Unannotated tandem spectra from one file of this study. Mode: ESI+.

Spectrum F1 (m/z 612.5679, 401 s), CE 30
strong (>30%): 59.061
weak (<5%): 303.500

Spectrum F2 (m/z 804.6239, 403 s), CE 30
strong (>30%): 746.570 184.073
medium (5-30%): 125.000 86.097
weak (<5%): 751.424 729.362 672.869 573.202 303.282 146.982 84.895 60.081

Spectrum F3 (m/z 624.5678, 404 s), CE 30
strong (>30%): 59.061
medium (5-30%): 294.293 225.786 209.048 179.019

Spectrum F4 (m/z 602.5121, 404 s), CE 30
strong (>30%): 602.512
medium (5-30%): 320.256
weak (<5%): 569.153 549.290 369.407 216.076 209.208 209.198 161.929 160.161 83.061 66.945 66.024

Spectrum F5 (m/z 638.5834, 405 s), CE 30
strong (>30%): 59.061
weak (<5%): 303.489

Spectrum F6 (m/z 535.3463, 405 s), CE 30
strong (>30%): 59.061
weak (<5%): 411.713 221.915 221.259 220.751 143.169 109.078 77.938

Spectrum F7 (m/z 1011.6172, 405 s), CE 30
strong (>30%): 1011.617
medium (5-30%): 219.174
weak (<5%): 733.430 676.845 618.809 348.848 302.743 252.898 216.835 209.201 203.143 83.929

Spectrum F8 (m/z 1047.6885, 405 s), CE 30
strong (>30%): 1047.686 151.191
medium (5-30%): 592.213 488.824 428.132 223.773 110.913 95.968 92.946 91.014 84.002 74.960

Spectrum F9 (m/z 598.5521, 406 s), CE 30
strong (>30%): 59.061
medium (5-30%): 535.386 364.348 278.020 260.139 242.140 119.927
weak (<5%): 51.899

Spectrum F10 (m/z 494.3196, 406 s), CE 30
strong (>30%): 421.230 365.167 309.105 253.043 57.071
medium (5-30%): 477.292 308.687 205.140 86.121 77.962 61.035

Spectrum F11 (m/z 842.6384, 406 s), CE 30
strong (>30%): 184.073
medium (5-30%): 784.585 125.000 86.097
weak (<5%): 746.293 602.984 411.248 410.659 380.834 348.943 334.708 306.082 296.036 176.811 65.976 61.035 60.081

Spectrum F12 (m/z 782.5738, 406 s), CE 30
strong (>30%): 184.073 59.061
medium (5-30%): 782.570 724.528 583.509 364.261 361.273 125.000 86.097
weak (<5%): 484.282 387.289 266.285 203.179 133.101 121.102 119.086 107.086 105.070 104.107 95.086 93.070 91.055 81.070 79.055 71.074 69.071 67.055 60.082

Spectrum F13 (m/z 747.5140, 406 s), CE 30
strong (>30%): 184.074
medium (5-30%): 747.510 185.077 164.008 125.000 120.966 86.097
weak (<5%): 704.471 606.493 464.226 279.268 145.998 104.107 95.086 93.070 87.100 83.086 81.071 79.055 71.074 69.071 69.034 67.055 60.082 59.061 55.055

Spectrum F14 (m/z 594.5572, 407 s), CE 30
strong (>30%): 59.061
weak (<5%): 303.495

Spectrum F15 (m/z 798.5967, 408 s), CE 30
strong (>30%): 184.073
medium (5-30%): 766.576 544.340 125.000 86.097
weak (<5%): 798.594 544.388 526.332 185.077 104.107 71.074 60.082

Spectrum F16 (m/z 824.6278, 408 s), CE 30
strong (>30%): 184.074
medium (5-30%): 766.576 756.552 146.982 125.000 86.097
weak (<5%): 573.487 570.357 551.504 71.074 60.081 59.061

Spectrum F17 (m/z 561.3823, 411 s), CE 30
strong (>30%): 59.061
weak (<5%): 312.155 255.719 175.787 121.145

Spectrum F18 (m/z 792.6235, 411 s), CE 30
strong (>30%): 184.073
medium (5-30%): 734.570 125.000 86.097
weak (<5%): 104.107 71.074 60.082

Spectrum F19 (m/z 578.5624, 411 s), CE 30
strong (>30%): 59.061
weak (<5%): 303.497

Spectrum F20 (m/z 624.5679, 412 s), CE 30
strong (>30%): 562.519 59.061
medium (5-30%): 624.573 606.354 526.881 354.409 228.289 209.206 160.959 83.013

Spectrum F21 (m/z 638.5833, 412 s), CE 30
strong (>30%): 59.061
weak (<5%): 303.492

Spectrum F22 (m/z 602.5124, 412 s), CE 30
strong (>30%): 602.512
medium (5-30%): 320.256
weak (<5%): 496.651 355.882 209.203 83.061 67.039 66.945 59.061

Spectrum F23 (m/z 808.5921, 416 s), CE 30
strong (>30%): 184.073 59.061
medium (5-30%): 808.586 750.543 609.521 390.277 361.273 125.000 86.097
weak (<5%): 731.132 552.643 471.445 387.290 316.790 284.352 213.165 126.881 118.905 95.086 81.071 79.055 77.961 73.900 67.055 60.081 58.974

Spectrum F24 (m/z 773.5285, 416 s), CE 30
strong (>30%): 184.073
medium (5-30%): 773.526 185.077 164.008 125.000 120.966 86.097
weak (<5%): 730.488 632.508 353.687 162.956 121.101 105.070 104.107 95.086 93.070 91.055 87.100 81.071 79.055 71.074 69.071 67.055 60.082

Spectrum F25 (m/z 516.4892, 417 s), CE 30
strong (>30%): 59.061
weak (<5%): 236.979 183.117 123.001 116.921

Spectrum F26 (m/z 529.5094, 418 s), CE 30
strong (>30%): 529.509 291.279
medium (5-30%): 274.253
weak (<5%): 526.984 351.692 328.877 206.840 106.065 82.053 59.061 57.071

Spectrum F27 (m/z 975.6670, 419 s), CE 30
strong (>30%): 975.661 673.685 593.169 446.280 425.358 404.956 395.146 276.860 274.830 209.882

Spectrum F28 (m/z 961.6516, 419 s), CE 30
strong (>30%): 961.649
medium (5-30%): 569.949 366.822 209.207 202.053 150.165 113.840

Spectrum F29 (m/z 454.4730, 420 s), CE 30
strong (>30%): 59.061
weak (<5%): 372.146 257.772 105.846 54.043

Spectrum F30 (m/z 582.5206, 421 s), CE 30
strong (>30%): 59.061
weak (<5%): 520.096 336.226 148.094 85.952 61.073 55.988 54.968 51.967

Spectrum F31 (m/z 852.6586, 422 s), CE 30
strong (>30%): 794.605 184.073
medium (5-30%): 125.000 86.097
weak (<5%): 835.842 784.574 680.819 583.039 463.989 432.285 390.766 316.677 272.761 195.194 60.081

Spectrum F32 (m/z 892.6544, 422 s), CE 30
strong (>30%): 834.601 184.073
medium (5-30%): 125.000 86.097
weak (<5%): 819.609 793.653 682.371 430.313 245.872 223.133 200.201 119.948 112.991 104.107

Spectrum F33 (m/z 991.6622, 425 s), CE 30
strong (>30%): 991.663
medium (5-30%): 913.698 775.619 554.400 549.828 209.223 147.908 137.903 105.865

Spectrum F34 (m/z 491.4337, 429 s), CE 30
strong (>30%): 59.061
medium (5-30%): 283.228 209.208
weak (<5%): 340.672 311.703 250.904 110.086 77.004 69.954 61.076 50.000

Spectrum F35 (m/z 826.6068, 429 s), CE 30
strong (>30%): 627.535 59.061
medium (5-30%): 768.552 341.305
weak (<5%): 718.108 654.110 510.522 385.244 290.897 203.179 184.073 158.142 133.102 123.117 119.086 109.102 107.086 105.070 95.086 93.070 91.055 85.102 83.086 81.070 79.055 71.086 69.070 67.055

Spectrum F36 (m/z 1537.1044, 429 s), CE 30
strong (>30%): 768.554 628.538 627.535
medium (5-30%): 769.558 342.308 341.305 119.086
weak (<5%): 769.477 768.473 395.316 361.273 330.280 310.310 203.180 184.073 171.117 157.102 147.117 145.101 143.085 133.101 131.086 129.070 123.117 121.101 117.070 109.102 107.086

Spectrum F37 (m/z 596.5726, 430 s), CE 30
strong (>30%): 59.061
weak (<5%): 209.202

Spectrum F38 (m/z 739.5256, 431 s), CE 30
strong (>30%): 59.061
weak (<5%): 644.023 640.146 438.879 203.863 114.013 100.851 68.969

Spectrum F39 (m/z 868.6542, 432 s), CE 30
strong (>30%): 184.074
medium (5-30%): 810.601 125.000 86.097
weak (<5%): 104.107 90.065

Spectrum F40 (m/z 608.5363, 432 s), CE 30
strong (>30%): 59.061

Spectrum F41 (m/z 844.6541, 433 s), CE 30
strong (>30%): 184.073
medium (5-30%): 786.601 125.000 86.097
weak (<5%): 786.518 104.107 60.082

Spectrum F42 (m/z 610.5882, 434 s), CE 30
strong (>30%): 59.061
medium (5-30%): 505.516 88.113
weak (<5%): 548.964 536.101 283.263 267.289 266.285 242.127 191.201 190.218 128.849 89.116 88.088 85.011 81.071 60.082 60.064

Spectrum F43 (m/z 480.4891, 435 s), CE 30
strong (>30%): 59.061
medium (5-30%): 425.715 168.909 89.875 79.872 58.971

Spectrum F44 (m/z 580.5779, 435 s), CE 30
strong (>30%): 59.061
weak (<5%): 303.506

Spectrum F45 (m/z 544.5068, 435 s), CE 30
strong (>30%): 544.507
weak (<5%): 335.375 268.795 209.200 203.178 188.994 142.099 136.129 136.124 70.939 68.971 57.075 52.934 52.924

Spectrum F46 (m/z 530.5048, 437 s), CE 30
strong (>30%): 59.061
medium (5-30%): 530.513
weak (<5%): 518.811 492.013 193.868 190.982 131.170

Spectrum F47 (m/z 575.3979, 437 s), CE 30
strong (>30%): 59.061
weak (<5%): 303.491

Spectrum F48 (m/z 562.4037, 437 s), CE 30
strong (>30%): 475.297 419.235 363.172 307.109 251.047
medium (5-30%): 562.402 517.344 57.071
weak (<5%): 462.993 444.543 209.210 209.198 88.113 79.902 74.064 59.061

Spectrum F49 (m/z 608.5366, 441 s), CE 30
strong (>30%): 59.061
medium (5-30%): 209.204
weak (<5%): 536.212 337.907 303.290 88.088 68.969 52.944

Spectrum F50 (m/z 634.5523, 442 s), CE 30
strong (>30%): 59.061
weak (<5%): 433.376 264.190 207.153 67.913 60.896 60.081

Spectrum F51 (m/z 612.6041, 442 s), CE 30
strong (>30%): 59.061
weak (<5%): 451.146 359.209 350.390 302.972 260.861 214.901 208.859 77.084 58.090
